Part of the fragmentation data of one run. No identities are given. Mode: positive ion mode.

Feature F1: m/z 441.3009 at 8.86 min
158.962:18 181.941:14 184.891:17 200.856:21 216.887:25 235.912:14 238.905:16 248.910:13 273.034:13 296.994:8 304.988:15 311.139:13 316.149:23 325.008:23 348.794:15 356.307:20 357.202:16 371.820:8 387.135:13 391.268:33 392.917:16 393.331:14 393.828:11 399.201:16 412.297:7 422.352:18 435.754:7 437.524:7 438.494:23 438.513:30 439.214:7 439.351:14 439.503:73 441.298:100

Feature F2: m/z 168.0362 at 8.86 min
109.059:55 124.094:65 151.011:81 151.121:100 168.038:76

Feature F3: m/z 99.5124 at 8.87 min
88.005:59 94.939:34 96.008:35 97.008:100 98.004:55

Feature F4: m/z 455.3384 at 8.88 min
107.976:34 160.167:37 163.056:20 173.221:30 185.010:52 187.066:26 206.870:42 217.004:42 229.135:50 231.052:31 236.921:21 244.841:33 283.258:100 287.850:54 308.973:28 319.100:25 322.779:42 329.005:35 330.919:33 337.075:37 356.202:39 367.284:51 374.246:29 384.288:30 387.001:39 413.261:35 414.273:33 440.214:20 452.511:32 453.251:31 453.294:38 453.349:33 453.399:27 453.518:64

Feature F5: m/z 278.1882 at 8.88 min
91.052:44 216.975:100 233.136:51 278.185:44

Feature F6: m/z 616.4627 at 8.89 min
97.100:60 175.099:81 184.891:50 208.888:57 213.144:71 217.195:57 235.006:63 241.901:63 243.136:54 255.241:50 261.935:59 273.142:49 273.172:68 278.199:69 294.928:69 299.294:87 317.161:65 335.163:96 340.282:68 352.905:76 361.258:51 379.793:50 380.824:85 388.842:53 393.335:100 400.774:59 437.790:85 438.064:60 446.829:100 450.964:66 451.184:47 479.361:88 579.640:82 613.872:60 614.365:75 614.956:68

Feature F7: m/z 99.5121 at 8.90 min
74.937:100 88.009:70 97.008:50 97.086:27 98.011:94

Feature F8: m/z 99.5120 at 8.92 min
74.941:51 79.055:39 80.002:63 88.005:100 97.009:44 98.011:56

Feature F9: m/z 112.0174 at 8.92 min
78.912:19 88.004:53 92.005:19 95.058:18 97.008:100 98.010:23 100.011:43 101.010:24 101.952:17 106.015:45 107.012:30 109.017:21 110.015:44

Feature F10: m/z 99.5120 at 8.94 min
80.000:47 88.003:72 96.968:21 97.009:100 98.008:41

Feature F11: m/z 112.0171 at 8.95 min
88.003:28 89.003:66 97.009:100 98.961:22 99.003:30 99.909:11 100.014:64 100.973:17 101.010:33 103.132:17 106.012:30 108.864:15

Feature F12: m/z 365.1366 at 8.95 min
88.048:76 125.026:42 150.974:54 158.952:60 168.040:83 176.921:63 184.894:55 191.059:42 193.028:61 195.069:58 198.866:52 208.885:58 226.949:100 242.857:62 243.086:70 250.858:40 252.928:58 281.094:49 282.035:50 284.266:51 284.297:56 285.292:55 293.139:44 293.278:52 296.874:67 297.004:73 297.251:64 311.294:61 323.168:68 326.342:49 343.054:74 349.314:62 355.748:88 363.192:64 363.218:55 363.279:55

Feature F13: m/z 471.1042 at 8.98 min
90.976:54 99.114:35 116.051:46 158.964:46 168.029:56 172.108:38 173.125:54 186.055:50 191.909:42 194.251:44 200.946:33 210.042:36 219.132:46 249.918:33 255.000:62 274.956:28 287.176:34 303.833:25 329.175:36 331.038:28 334.810:46 338.103:39 350.109:31 356.266:11 393.422:25 394.716:45 400.233:27 403.013:22 405.303:11 419.745:52 427.330:38 468.451:38 469.328:54 469.361:100 471.103:46

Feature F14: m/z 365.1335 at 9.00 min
82.942:19 85.103:31 115.115:25 158.967:21 168.038:29 183.979:33 194.875:35 225.881:19 226.951:29 231.022:27 252.871:31 259.044:13 296.857:26 301.102:25 308.899:25 320.873:41 334.665:38 337.847:9 346.159:25 352.199:18 361.209:11 363.203:21 363.234:27 365.135:100

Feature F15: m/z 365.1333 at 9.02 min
82.944:20 90.980:25 151.089:22 157.991:13 190.905:21 193.039:12 203.028:26 209.184:21 226.955:22 227.746:41 230.877:12 233.184:17 237.892:20 239.237:34 251.921:17 271.217:15 273.054:29 282.055:19 288.079:18 288.994:23 295.078:26 298.860:24 298.960:27 320.885:31 321.911:23 327.834:31 347.329:21 348.315:24 363.180:27 365.137:100

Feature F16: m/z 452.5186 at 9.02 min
80.950:62 149.141:28 158.962:70 175.036:84 185.121:50 236.144:70 254.927:51 265.933:58 283.837:58 286.802:89 301.198:49 302.831:65 303.071:61 303.095:86 309.172:58 351.695:91 359.044:99 366.145:45 386.829:49 413.275:77 415.212:41 417.345:51 434.207:66 435.401:62 439.201:100 450.196:72 450.753:97

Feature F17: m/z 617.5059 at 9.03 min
80.947:71 98.066:66 101.067:55 107.969:78 114.081:69 145.119:74 190.016:55 272.285:41 276.038:89 278.832:63 284.873:66 286.873:74 288.062:60 303.230:44 306.135:93 313.278:47 335.844:59 337.164:88 338.973:100 341.298:56 342.776:44 361.825:52 365.157:69 410.861:48 467.969:88 480.366:62 504.213:41 535.322:70 551.709:71 554.491:79 582.371:47 599.569:51 602.489:49 614.428:69 615.446:66

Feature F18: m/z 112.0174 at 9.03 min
88.007:22 89.000:16 89.999:18 97.008:100 98.006:20 98.959:9 99.002:24 99.963:12 100.013:27 101.010:26 105.944:10 106.018:22 107.010:17 109.016:33 110.013:21

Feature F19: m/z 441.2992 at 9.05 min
116.984:27 126.077:16 146.040:23 169.039:19 169.841:29 173.003:35 186.995:9 200.138:24 210.892:12 226.946:18 242.854:28 243.799:27 274.036:30 274.906:21 284.809:15 287.240:8 297.199:10 301.026:17 306.921:20 315.149:19 338.307:22 359.127:15 364.079:8 371.145:23 377.201:21 398.445:18 399.195:15 435.024:10 438.105:15 438.508:29 439.005:14 439.349:20 439.389:20 439.498:50 439.776:21 441.302:100

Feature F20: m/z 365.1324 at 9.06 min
90.978:54 109.102:55 151.097:76 158.967:56 170.970:48 183.034:6 184.886:35 193.161:40 198.869:39 226.947:81 233.148:48 247.041:32 250.877:41 252.871:51 296.864:46 298.871:57 301.154:23 303.234:45 311.199:52 347.262:22 363.184:12 363.219:33 365.136:100

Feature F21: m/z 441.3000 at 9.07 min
90.981:75 124.121:50 162.911:62 188.974:52 200.865:52 219.109:35 222.889:53 226.949:68 251.126:39 258.961:47 265.143:73 269.168:41 281.905:35 301.009:48 301.278:30 302.798:59 306.912:44 316.863:56 325.108:54 326.799:34 336.902:65 353.790:52 354.924:43 363.878:23 374.242:31 385.989:32 387.129:64 412.212:41 415.759:51 421.217:56 421.396:30 438.272:73 438.505:100 439.268:54 439.326:58 439.509:35

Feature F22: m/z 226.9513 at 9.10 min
80.947:23 90.979:97 140.994:17 142.989:17 145.961:21 151.009:16 158.964:100 161.132:4 161.971:20 163.970:13 163.996:10 170.965:17 179.983:16 181.965:24 182.016:34 184.986:16 185.013:17 186.126:16 186.977:23 202.989:20

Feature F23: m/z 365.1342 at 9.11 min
80.947:32 90.984:37 117.088:33 121.092:32 123.120:25 149.022:24 158.972:50 169.039:29 187.972:25 189.964:27 199.995:32 210.186:29 211.014:18 211.080:9 220.914:23 226.949:21 231.013:21 249.152:30 252.047:25 260.945:31 282.807:31 284.293:28 298.865:29 320.882:36 325.137:33 334.822:19 354.116:28 359.964:13 363.064:26 363.170:18 363.299:13 365.135:100

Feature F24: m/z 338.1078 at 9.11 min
85.102:27 148.150:30 203.060:35 204.061:25 208.995:19 238.128:40 281.128:30 290.870:23 293.000:26 338.110:100

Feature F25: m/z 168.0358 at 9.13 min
107.145:72 109.073:51 151.013:82 166.039:29 168.037:100

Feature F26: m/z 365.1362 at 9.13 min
90.975:38 141.072:30 150.935:43 151.016:35 158.929:33 158.960:43 171.988:27 173.043:34 184.897:41 190.164:28 226.944:52 227.024:30 235.089:22 245.040:25 253.077:21 253.887:7 258.814:28 261.006:33 266.154:28 267.154:30 292.686:22 302.808:25 305.009:13 308.152:26 311.199:21 320.871:26 343.299:45 345.172:37 347.325:26 362.299:21 363.212:40 363.241:30 363.279:38 363.385:16 365.137:100

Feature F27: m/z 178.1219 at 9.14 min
96.902:22 119.047:30 135.928:20 137.921:9 155.924:12 178.125:100

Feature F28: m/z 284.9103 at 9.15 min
90.978:33 91.052:31 115.970:18 148.942:31 151.006:22 177.975:25 193.197:24 194.872:24 213.882:27 216.922:36 218.930:22 231.878:22 232.869:19 233.904:24 234.894:22 237.962:18 238.751:8 238.863:31 244.300:20 245.877:15 251.202:24 251.918:28 253.017:20 261.895:58 262.904:32 263.897:22 269.916:23 279.911:100 280.905:46 283.168:38 283.228:16 283.275:34

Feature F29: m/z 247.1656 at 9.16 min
80.949:18 107.963:28 124.086:100 163.958:19 173.155:28 174.080:41 188.026:33 190.022:28 190.092:39 205.252:12 206.953:33 223.979:29

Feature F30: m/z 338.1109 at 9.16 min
139.011:56 151.097:55 152.937:31 182.126:66 184.897:70 190.891:53 198.861:54 200.952:76 203.057:58 215.239:74 219.030:40 223.088:63 224.887:41 242.844:42 270.834:51 290.859:44 320.302:42 322.029:43 329.276:38 331.317:44 335.338:26 336.147:64 336.285:19 336.318:39 338.111:100

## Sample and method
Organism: Homo sapiens
Mass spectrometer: maXis
Material: skin swab, pinky finger
Extract: ethanol-water (1:1)
Method: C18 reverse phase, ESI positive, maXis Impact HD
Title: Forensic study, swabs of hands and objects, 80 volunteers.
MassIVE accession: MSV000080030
